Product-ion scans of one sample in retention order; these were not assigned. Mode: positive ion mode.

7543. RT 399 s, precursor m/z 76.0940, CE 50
  mass/charge intensity (%)
---------------------------
      76.0941            81
      60.0673            15
      59.0675           100

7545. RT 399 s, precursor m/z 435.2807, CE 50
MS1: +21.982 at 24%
  mass/charge intensity (%)
---------------------------
     138.9841            30
     138.0061            32
     120.0808           100
      86.0962            54
      72.0804            36
      70.0651            61

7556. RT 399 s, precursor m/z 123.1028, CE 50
  mass/charge intensity (%)
---------------------------
      76.0941           100
      59.0676            18

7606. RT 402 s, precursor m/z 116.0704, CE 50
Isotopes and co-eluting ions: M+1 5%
  mass/charge intensity (%)
---------------------------
     116.0705            24
      70.0650           100

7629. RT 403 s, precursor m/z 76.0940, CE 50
  mass/charge intensity (%)
---------------------------
      76.0941            81
      60.0673            14
      59.0676           100
      58.0651             3

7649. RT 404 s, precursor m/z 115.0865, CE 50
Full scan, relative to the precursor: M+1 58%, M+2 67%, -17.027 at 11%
  mass/charge intensity (%)
---------------------------
      70.0650           100

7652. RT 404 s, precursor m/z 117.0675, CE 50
  mass/charge intensity (%)
---------------------------
      72.0807             4
      71.0683           100
      70.0650            27

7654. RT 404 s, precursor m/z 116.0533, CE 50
  mass/charge intensity (%)
---------------------------
      70.0650           100

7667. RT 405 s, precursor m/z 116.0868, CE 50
  mass/charge intensity (%)
---------------------------
      70.0650           100

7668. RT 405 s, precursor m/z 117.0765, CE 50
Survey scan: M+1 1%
  mass/charge intensity (%)
---------------------------
     117.0741            27
      71.0683           100
      70.0650            29

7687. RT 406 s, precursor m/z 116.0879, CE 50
  mass/charge intensity (%)
---------------------------
      70.0650           100

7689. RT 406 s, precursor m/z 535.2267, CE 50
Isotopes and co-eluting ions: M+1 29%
  mass/charge intensity (%)
---------------------------
     535.2236           100
     464.1919            21
     388.3084             9
     272.7553             9
      72.9326             8

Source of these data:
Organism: Escherichia coli
Instrument: Thermo Orbitrap Exploris 240
Dose: 4x MIC
Time: 4 h
Material: culture supernatant
Strain: clinical isolate
Data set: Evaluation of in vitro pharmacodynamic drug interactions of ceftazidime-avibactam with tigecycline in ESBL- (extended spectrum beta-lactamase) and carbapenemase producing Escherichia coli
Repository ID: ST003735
